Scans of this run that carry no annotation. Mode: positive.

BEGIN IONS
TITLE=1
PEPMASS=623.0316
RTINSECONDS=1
623.032 100
540.004 78
477.985 30
558.015 27
393.964 18
475.989 16
455.983 15
413.970 11
415.966 10
331.944 9
541.008 9
351.951 8
457.979 5
289.932 5
END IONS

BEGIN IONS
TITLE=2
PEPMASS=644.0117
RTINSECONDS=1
644.010 100
602.020 30
327.216 10
341.198 7
623.044 4
325.199 4
206.913 4
603.023 4
314.910 4
519.034 4
339.188 4
END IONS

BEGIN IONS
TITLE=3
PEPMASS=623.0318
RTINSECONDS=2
623.032 100
540.004 89
477.986 33
558.016 28
393.965 18
475.990 18
455.982 17
413.971 12
415.967 11
541.007 10
331.945 9
351.952 7
289.932 6
457.979 5
END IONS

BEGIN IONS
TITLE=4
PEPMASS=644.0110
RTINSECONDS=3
644.009 100
602.011 21
622.027 11
210.899 7
582.008 7
325.200 6
327.221 5
642.346 5
540.010 5
637.964 4
244.096 4
491.199 4
362.851 4
435.794 4
END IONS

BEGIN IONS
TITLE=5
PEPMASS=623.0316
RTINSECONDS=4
623.032 100
540.004 82
477.985 31
558.014 28
393.964 18
475.990 17
455.983 16
413.971 13
415.966 12
541.007 9
331.944 9
351.951 7
457.979 6
289.931 6
END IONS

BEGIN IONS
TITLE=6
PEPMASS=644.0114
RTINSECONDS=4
644.010 100
602.021 27
637.962 7
582.018 7
483.810 6
603.029 6
343.213 5
622.018 5
144.997 5
540.002 5
639.978 4
380.828 4
END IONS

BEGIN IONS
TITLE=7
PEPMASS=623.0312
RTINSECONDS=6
623.032 100
540.004 84
477.986 30
558.015 28
393.963 19
475.989 19
455.983 15
415.967 12
331.944 12
413.970 12
541.007 10
351.951 7
289.931 5
457.979 5
END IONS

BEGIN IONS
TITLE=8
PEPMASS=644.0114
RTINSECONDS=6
644.010 100
602.017 34
327.220 14
325.199 10
641.003 7
582.022 6
341.195 5
450.896 5
158.945 5
END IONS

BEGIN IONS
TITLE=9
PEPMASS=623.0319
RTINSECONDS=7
623.032 100
540.004 85
477.986 34
558.014 29
393.964 19
475.990 19
455.982 18
415.967 12
413.971 12
331.944 10
541.007 9
351.952 7
289.931 6
457.978 5
END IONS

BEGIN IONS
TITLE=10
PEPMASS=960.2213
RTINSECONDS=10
644.013 100
339.185 50
341.196 27
645.018 19
357.192 12
340.187 11
342.203 6
344.220 3
299.051 3
END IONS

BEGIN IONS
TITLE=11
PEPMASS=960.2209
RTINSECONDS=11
644.010 100
339.185 49
341.199 28
340.185 15
645.010 14
342.205 10
357.197 7
622.029 4
341.161 2
END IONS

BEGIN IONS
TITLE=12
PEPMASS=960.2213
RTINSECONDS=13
644.013 100
341.198 63
339.182 60
622.034 25
645.015 9
340.193 8
342.203 8
623.032 7
724.010 6
294.947 6
646.005 5
705.977 5
760.672 4
END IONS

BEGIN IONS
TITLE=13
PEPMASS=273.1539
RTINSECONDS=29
273.154 100
136.952 22
154.963 14
271.140 7
152.925 6
210.937 6
188.950 5
141.046 5
132.903 4
144.907 4
197.100 4
154.915 4
234.055 4
END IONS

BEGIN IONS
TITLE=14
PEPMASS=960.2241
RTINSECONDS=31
644.011 100
339.185 49
341.199 21
645.012 16
340.186 16
357.194 10
343.212 6
646.018 5
342.208 4
339.125 4
359.032 3
746.708 3
END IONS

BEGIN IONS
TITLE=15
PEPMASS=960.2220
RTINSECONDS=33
644.011 100
339.183 65
341.199 48
645.012 15
340.190 14
357.192 8
343.208 6
359.207 6
337.167 5
339.129 5
434.177 3
712.507 3
258.905 3
158.943 3
END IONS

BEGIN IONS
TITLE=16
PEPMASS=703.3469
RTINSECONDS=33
243.098 100
150.070 99
215.102 77
644.010 75
420.183 58
350.200 26
187.104 24
308.118 22
120.056 22
421.186 19
151.072 18
332.189 14
266.137 12
685.340 11
END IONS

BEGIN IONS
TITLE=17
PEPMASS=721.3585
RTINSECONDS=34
420.186 100
150.069 71
243.098 70
215.101 42
421.191 29
685.338 22
350.200 21
703.348 18
120.055 15
644.013 14
244.101 12
216.104 11
443.222 10
308.116 9
END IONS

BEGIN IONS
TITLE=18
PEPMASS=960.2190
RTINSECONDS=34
644.012 100
339.183 60
341.200 26
340.188 21
645.012 13
342.206 13
357.193 13
358.203 7
622.029 7
344.216 4
299.046 3
343.200 3
221.066 3
866.494 3
END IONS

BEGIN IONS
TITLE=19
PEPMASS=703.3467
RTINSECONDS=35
644.011 100
150.069 92
215.100 92
420.186 84
243.098 78
120.055 41
187.102 24
421.191 23
151.074 21
332.189 19
602.025 17
350.196 17
622.032 13
244.101 12
END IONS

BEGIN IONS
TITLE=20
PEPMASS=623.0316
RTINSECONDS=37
623.031 100
540.004 79
477.985 30
558.016 26
475.990 18
393.965 18
455.982 16
413.972 13
331.944 11
415.966 11
541.008 10
351.952 8
289.931 6
457.979 5
END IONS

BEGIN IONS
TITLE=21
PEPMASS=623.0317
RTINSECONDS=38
623.032 100
540.004 82
477.985 31
558.015 24
475.989 18
393.964 16
455.983 15
415.966 11
541.005 10
413.971 10
331.945 9
351.950 7
289.931 6
457.980 5
END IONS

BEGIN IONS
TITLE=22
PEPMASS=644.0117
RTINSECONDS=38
644.008 100
602.026 43
603.030 7
622.024 7
325.207 7
158.940 6
327.154 5
455.981 4
561.993 4
566.827 4
END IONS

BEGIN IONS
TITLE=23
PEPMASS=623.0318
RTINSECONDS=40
623.032 100
540.004 83
477.985 31
558.015 26
393.963 18
475.990 17
455.982 15
415.966 11
413.970 10
541.006 10
331.944 9
351.950 6
457.978 5
289.932 5
END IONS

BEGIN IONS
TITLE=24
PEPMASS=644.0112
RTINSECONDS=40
644.012 100
602.018 22
325.202 6
357.192 6
517.992 5
158.940 5
507.347 4
END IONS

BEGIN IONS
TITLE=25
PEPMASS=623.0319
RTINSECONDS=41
623.032 100
540.004 82
477.985 31
558.015 27
393.964 19
475.990 17
455.982 15
413.971 12
541.006 11
415.966 10
331.944 8
351.951 7
289.931 5
457.978 5
END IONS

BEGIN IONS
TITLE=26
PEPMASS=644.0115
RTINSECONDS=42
644.011 100
602.024 31
325.204 13
603.021 7
327.220 7
341.203 7
452.839 7
622.027 5
518.005 5
END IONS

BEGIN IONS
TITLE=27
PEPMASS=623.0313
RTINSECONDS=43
623.031 100
540.004 83
477.986 31
558.016 25
393.964 18
475.990 18
455.983 16
413.971 12
415.967 10
541.006 10
331.944 9
351.951 8
289.932 6
457.980 4
END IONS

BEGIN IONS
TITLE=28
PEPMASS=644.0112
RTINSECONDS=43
644.013 100
602.023 20
462.771 6
501.991 6
603.036 6
542.012 6
447.087 5
END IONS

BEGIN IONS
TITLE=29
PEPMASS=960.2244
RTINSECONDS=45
644.011 100
339.185 49
341.196 38
645.012 16
340.186 9
342.202 8
357.192 8
622.030 6
343.217 6
358.196 3
339.140 3
646.012 3
END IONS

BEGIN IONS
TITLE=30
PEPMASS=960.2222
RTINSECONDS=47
644.011 100
339.185 47
341.201 18
645.014 18
340.192 10
357.191 7
342.203 7
343.206 3
341.161 3
90.948 3
355.062 2
END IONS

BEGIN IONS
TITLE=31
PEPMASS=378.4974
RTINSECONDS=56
339.182 100
357.194 18
340.187 17
115.936 12
337.170 10
331.200 8
162.894 8
255.007 8
151.093 7
130.980 7
262.918 7
97.071 7
105.041 7
311.176 7
END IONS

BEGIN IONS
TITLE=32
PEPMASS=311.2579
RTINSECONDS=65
252.181 100
136.952 64
154.964 38
172.973 32
164.086 26
93.043 16
253.182 16
174.878 12
86.030 12
95.060 9
188.946 9
234.167 9
146.953 9
121.076 8
END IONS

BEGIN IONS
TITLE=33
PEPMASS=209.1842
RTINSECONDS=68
139.100 100
209.183 82
84.930 24
69.012 19
105.043 14
153.872 6
140.104 6
158.949 5
171.882 5
181.086 4
167.006 4
186.909 4
173.883 4
116.939 4
END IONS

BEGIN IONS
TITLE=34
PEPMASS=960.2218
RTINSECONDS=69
644.011 100
339.184 67
341.200 50
357.195 13
645.015 12
342.199 11
343.208 10
340.184 9
158.942 7
622.023 6
646.012 4
337.163 3
END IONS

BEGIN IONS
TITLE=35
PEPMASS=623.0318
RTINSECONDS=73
623.032 100
540.004 76
477.985 31
558.015 24
475.989 17
393.964 16
455.983 15
413.971 10
415.966 10
331.944 9
541.004 9
351.951 7
289.930 5
457.977 5
END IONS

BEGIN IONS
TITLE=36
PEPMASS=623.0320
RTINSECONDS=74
623.032 100
540.004 75
477.985 28
558.015 23
475.990 15
393.963 15
455.984 14
415.966 11
541.006 10
413.971 9
331.945 8
351.952 5
289.932 4
457.980 4
END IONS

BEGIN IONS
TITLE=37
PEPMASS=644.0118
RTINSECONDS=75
644.011 100
602.026 27
622.031 9
432.860 6
327.221 5
469.342 5
538.010 5
459.119 4
455.983 4
637.970 4
341.195 4
624.037 4
END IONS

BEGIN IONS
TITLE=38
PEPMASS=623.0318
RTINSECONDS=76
623.032 100
540.004 83
477.985 33
558.015 27
393.964 18
475.991 17
455.982 16
413.971 12
415.966 11
331.944 11
541.006 9
351.951 7
289.931 6
457.979 5
END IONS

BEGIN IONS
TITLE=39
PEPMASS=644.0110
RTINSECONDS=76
644.007 100
602.020 29
327.221 12
603.024 8
637.974 6
END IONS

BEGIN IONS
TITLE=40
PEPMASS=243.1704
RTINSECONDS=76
105.043 100
243.171 71
103.027 15
79.024 10
162.953 8
106.047 7
84.931 7
130.977 6
173.085 6
148.991 4
180.965 3
120.064 3
139.105 3
105.015 3
END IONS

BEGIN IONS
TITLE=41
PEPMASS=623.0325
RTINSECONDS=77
623.032 100
540.004 82
477.986 29
558.016 27
475.989 19
393.963 19
455.983 15
415.965 13
413.971 10
331.944 9
541.007 9
351.951 7
289.931 6
457.978 5
END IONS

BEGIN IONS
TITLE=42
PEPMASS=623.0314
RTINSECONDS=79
623.032 100
540.004 84
477.986 32
558.016 27
393.963 18
475.990 18
455.983 16
413.971 12
415.968 11
331.944 10
541.008 8
351.952 7
289.932 5
457.979 5
END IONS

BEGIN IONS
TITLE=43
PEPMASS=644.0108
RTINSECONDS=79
644.012 100
602.022 27
90.947 6
245.125 5
352.954 5
END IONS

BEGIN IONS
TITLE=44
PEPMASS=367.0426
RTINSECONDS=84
109.038 100
367.042 38
287.119 24
154.963 10
119.025 9
123.055 9
188.896 8
91.027 7
206.910 7
95.057 7
191.042 6
173.075 6
243.925 6
222.897 6
END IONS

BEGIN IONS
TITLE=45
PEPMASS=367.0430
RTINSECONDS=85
109.039 100
367.042 77
119.024 23
287.113 20
119.062 11
154.964 11
164.062 9
136.952 8
91.027 8
123.057 8
121.076 8
81.003 8
137.073 8
188.900 7
END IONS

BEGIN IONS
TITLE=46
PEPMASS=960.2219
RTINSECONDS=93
644.011 100
339.183 36
341.198 33
645.009 14
357.193 12
342.201 9
340.187 9
343.213 5
158.939 4
358.192 3
521.964 3
281.045 3
END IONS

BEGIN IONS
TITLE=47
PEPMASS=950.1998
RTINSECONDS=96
329.163 100
644.010 32
330.166 23
331.166 4
645.011 4
END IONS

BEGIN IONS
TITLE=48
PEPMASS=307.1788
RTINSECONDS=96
109.075 100
109.037 16
136.950 14
137.038 13
261.979 12
151.053 10
123.054 8
154.961 7
110.079 6
152.923 5
188.900 4
305.146 4
133.079 4
137.073 4
END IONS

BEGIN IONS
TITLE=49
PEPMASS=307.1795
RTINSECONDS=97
109.075 100
136.950 19
109.038 17
137.035 13
154.965 12
261.981 12
305.038 7
127.089 6
84.997 5
305.144 5
110.046 4
248.958 4
123.059 4
67.023 4
END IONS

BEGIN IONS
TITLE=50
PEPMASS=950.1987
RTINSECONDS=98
329.163 100
644.012 44
330.167 26
645.014 11
622.037 6
331.170 3
327.184 2
82.916 2
158.944 2
END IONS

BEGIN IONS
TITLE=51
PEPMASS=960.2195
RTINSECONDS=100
644.012 100
339.184 66
341.198 54
340.186 29
343.216 14
645.014 14
357.195 9
342.204 5
622.019 4
337.156 4
355.065 4
624.188 4
343.111 3
END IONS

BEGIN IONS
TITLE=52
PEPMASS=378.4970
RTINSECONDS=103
339.184 100
357.191 17
340.190 13
337.162 11
311.176 9
376.209 8
162.954 7
258.875 7
172.978 7
280.934 6
130.977 6
331.214 6
373.960 6
292.925 5
END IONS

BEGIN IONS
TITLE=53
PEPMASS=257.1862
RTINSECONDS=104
105.043 100
257.188 63
187.104 45
148.988 10
130.978 8
134.932 8
188.107 8
106.045 7
152.947 6
158.906 6
103.026 5
84.929 4
140.895 4
102.902 4
END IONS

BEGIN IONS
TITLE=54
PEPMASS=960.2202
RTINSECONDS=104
644.010 100
339.182 53
341.198 45
357.194 23
340.187 19
343.213 9
645.007 8
342.202 8
622.019 6
646.021 5
226.933 4
158.944 4
END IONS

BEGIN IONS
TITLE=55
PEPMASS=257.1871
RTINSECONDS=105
105.043 100
257.187 89
187.104 48
130.977 8
188.107 8
79.025 7
106.048 7
148.992 6
134.954 5
107.058 5
84.929 5
103.028 4
83.030 4
121.077 4
END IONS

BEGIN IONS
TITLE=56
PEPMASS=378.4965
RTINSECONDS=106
339.183 100
357.199 16
340.193 9
115.934 8
376.211 8
178.920 7
376.174 7
312.008 6
317.158 6
351.141 6
100.949 6
135.059 6
130.977 6
END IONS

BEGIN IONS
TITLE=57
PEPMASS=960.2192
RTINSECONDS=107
644.011 100
339.184 72
341.196 30
340.187 14
645.020 10
342.204 10
357.194 7
646.003 4
343.206 4
END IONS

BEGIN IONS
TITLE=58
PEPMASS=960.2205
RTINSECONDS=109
644.011 100
339.187 42
341.201 32
357.192 11
340.182 9
645.015 9
343.213 8
358.199 4
646.016 4
342.205 4
622.030 3
344.220 3
337.164 2
429.085 2
END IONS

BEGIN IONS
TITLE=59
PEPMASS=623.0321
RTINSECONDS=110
623.032 100
540.004 83
477.985 31
558.017 24
393.963 19
475.990 18
455.983 15
413.971 12
331.944 10
415.966 10
541.007 9
351.951 7
457.978 6
289.931 6
END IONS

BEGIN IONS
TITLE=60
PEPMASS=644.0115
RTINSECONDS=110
644.011 100
602.025 26
582.006 9
270.956 7
423.930 6
540.010 6
327.215 5
518.006 5
236.904 5
329.170 5
154.968 5
538.013 5
329.196 5
END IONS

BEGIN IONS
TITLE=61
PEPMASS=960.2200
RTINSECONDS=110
644.011 100
339.184 62
341.197 32
645.012 20
340.189 13
357.196 9
343.208 6
337.166 6
358.206 4
299.059 3
622.035 3
749.010 3
END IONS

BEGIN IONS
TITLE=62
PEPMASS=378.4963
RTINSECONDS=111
339.183 100
357.197 13
130.977 8
148.990 8
340.192 7
147.094 7
160.902 7
299.197 7
358.192 7
133.945 7
376.213 7
163.095 6
247.093 6
338.966 6
END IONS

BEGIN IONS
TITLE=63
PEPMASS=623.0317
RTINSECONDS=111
623.032 100
540.004 83
477.986 34
558.016 28
475.990 20
393.964 19
455.983 15
415.966 13
541.006 11
413.971 11
331.943 9
351.952 8
457.978 5
289.931 5
END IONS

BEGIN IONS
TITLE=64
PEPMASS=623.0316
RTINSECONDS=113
623.031 100
540.004 90
477.986 34
558.015 29
393.964 20
475.989 20
455.983 18
413.971 13
415.967 11
331.943 10
541.006 10
351.951 7
289.931 5
457.979 5
END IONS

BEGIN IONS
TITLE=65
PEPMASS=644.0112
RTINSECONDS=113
644.009 100
602.020 23
327.225 8
603.024 8
582.012 6
232.918 5
329.235 4
END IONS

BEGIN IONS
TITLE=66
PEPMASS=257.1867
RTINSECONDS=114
257.187 100
105.043 85
187.104 21
153.117 19
106.047 7
188.110 5
79.024 4
83.031 4
158.905 4
84.932 4
103.027 4
167.003 4
144.064 3
138.984 3
END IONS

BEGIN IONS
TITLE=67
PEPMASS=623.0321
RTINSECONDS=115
623.031 100
540.003 85
477.985 34
558.014 27
393.964 21
475.989 18
455.983 17
413.972 11
415.966 11
541.006 10
331.944 9
351.952 7
289.930 6
457.979 5
END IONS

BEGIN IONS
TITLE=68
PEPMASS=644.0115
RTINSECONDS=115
644.008 100
602.023 34
540.001 12
603.032 7
325.203 7
344.883 6
327.184 6
327.216 5
542.009 5
431.847 5
582.010 5
408.919 5
622.033 5
100.976 5
END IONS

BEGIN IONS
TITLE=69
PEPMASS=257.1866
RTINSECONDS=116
257.187 100
105.043 83
187.104 18
130.978 13
153.117 11
134.935 9
106.044 7
103.027 7
158.904 6
101.923 6
84.930 5
148.991 5
77.008 5
137.950 5
END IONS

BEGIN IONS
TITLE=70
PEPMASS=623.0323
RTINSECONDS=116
623.032 100
540.004 92
477.985 34
558.015 28
475.989 22
393.964 21
455.982 17
413.970 13
415.967 13
331.945 11
541.007 9
351.952 8
289.931 6
457.977 6
END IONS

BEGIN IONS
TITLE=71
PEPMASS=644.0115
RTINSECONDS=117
644.010 100
602.016 26
582.012 7
622.022 7
339.182 7
540.007 6
619.977 6
353.174 6
325.200 5
355.178 5
447.149 5
END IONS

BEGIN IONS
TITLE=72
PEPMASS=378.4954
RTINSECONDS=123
339.184 100
295.145 36
357.189 24
297.144 14
259.168 14
340.185 13
296.141 12
133.943 10
339.094 9
331.200 7
313.172 7
197.081 7
188.901 6
148.990 6
END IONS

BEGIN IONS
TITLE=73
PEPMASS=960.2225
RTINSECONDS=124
644.011 100
339.182 48
341.197 34
645.017 25
340.187 14
342.203 12
357.190 10
337.172 7
646.020 7
344.180 3
359.200 3
END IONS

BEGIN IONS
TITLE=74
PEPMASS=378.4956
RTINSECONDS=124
339.182 100
295.143 30
357.191 17
340.191 17
115.934 12
297.140 10
359.205 9
341.100 9
296.149 8
376.216 8
156.067 7
311.182 7
136.948 7
241.894 7
END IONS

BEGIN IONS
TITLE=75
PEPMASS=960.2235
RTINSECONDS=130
644.011 100
339.184 51
341.199 38
645.017 16
340.185 16
357.192 10
342.208 7
343.217 5
358.200 5
355.063 4
359.208 3
END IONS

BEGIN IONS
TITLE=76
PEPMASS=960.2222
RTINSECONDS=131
644.011 100
339.184 64
341.201 34
645.012 16
340.191 13
357.197 10
337.173 7
622.025 6
343.211 5
342.198 5
340.154 3
339.277 3
225.027 3
521.711 3
END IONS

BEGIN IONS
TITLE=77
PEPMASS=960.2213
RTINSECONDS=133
644.011 100
339.184 69
341.196 41
357.192 20
340.186 20
645.023 18
342.203 8
343.215 8
226.935 6
429.092 5
622.029 4
343.177 3
358.185 3
158.941 3
END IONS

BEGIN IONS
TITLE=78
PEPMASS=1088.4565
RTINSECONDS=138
1070.449 100
498.098 89
1068.450 82
500.097 79
1069.447 57
243.098 56
1071.447 49
229.984 24
215.100 23
227.986 20
501.099 20
499.098 18
1072.445 15
1088.471 11
END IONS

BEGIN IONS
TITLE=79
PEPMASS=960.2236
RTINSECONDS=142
644.012 100
339.182 63
341.197 21
340.190 17
357.196 13
645.010 8
342.203 7
358.197 6
571.435 3
343.195 3
640.806 3
END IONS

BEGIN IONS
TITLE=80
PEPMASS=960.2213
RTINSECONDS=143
644.013 100
339.183 73
341.201 26
340.187 17
357.193 16
645.013 13
342.208 6
337.171 5
643.933 5
340.290 3
END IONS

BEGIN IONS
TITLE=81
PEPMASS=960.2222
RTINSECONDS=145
644.013 100
339.183 58
341.203 32
342.204 21
340.186 14
645.016 14
357.194 11
339.276 4
343.221 4
736.825 3
644.968 3
END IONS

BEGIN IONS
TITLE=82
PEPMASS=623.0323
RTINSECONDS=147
623.032 100
540.004 86
477.985 33
558.015 29
393.964 21
475.989 18
455.983 17
413.971 13
331.944 11
415.967 11
541.008 9
289.931 7
351.952 7
457.980 5
END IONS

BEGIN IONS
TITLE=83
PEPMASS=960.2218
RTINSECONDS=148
644.012 100
339.184 53
341.201 38
340.184 17
645.014 14
342.204 8
343.215 7
357.199 7
358.197 5
646.001 4
344.220 3
622.032 3
END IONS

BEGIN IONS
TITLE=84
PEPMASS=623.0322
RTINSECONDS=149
623.032 100
540.004 85
477.985 30
558.016 27
475.990 18
393.965 18
455.983 17
413.972 12
415.967 11
331.944 10
541.007 9
351.952 8
289.932 6
457.980 5
END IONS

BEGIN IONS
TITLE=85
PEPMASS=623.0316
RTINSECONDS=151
623.032 100
540.004 91
477.985 36
558.015 29
475.990 21
393.964 20
455.982 17
413.971 13
415.966 12
331.944 11
541.006 10
351.951 7
289.932 6
457.979 6
END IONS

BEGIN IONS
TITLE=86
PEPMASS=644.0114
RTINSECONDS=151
644.014 100
602.025 29
158.941 10
327.222 9
603.022 7
283.112 6
325.205 6
212.968 6
464.865 6
499.876 6
641.980 5
639.972 5
END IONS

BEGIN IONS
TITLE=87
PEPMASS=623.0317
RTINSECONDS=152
623.031 100
540.004 87
477.986 33
558.015 29
393.964 20
475.990 19
455.983 18
413.971 13
415.966 13
331.944 11
541.006 9
351.950 7
457.978 5
289.931 5
END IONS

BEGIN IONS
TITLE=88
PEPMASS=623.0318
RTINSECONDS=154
623.032 100
540.004 89
477.985 33
558.015 31
475.989 18
393.963 18
455.983 17
413.970 13
415.966 12
331.944 11
541.008 10
351.951 7
289.931 6
457.980 6
END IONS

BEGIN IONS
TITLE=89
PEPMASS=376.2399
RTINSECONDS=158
146.095 100
376.241 76
123.055 18
97.038 9
165.069 9
87.014 8
109.038 8
95.056 7
107.022 6
105.041 6
121.041 6
129.046 6
145.079 6
149.037 5
END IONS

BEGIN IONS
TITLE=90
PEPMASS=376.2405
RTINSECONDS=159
146.095 100
376.241 67
87.015 19
123.055 17
97.037 14
105.041 13
147.098 10
119.059 10
149.037 10
165.072 7
147.056 7
117.045 7
137.075 6
91.026 6
END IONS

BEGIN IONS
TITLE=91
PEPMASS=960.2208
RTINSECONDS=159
644.012 100
339.183 59
341.198 32
645.013 13
342.207 8
358.198 7
357.198 6
158.941 6
343.219 5
340.193 5
646.010 4
END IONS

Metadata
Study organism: Rivulariaceae
MS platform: maXis
Method: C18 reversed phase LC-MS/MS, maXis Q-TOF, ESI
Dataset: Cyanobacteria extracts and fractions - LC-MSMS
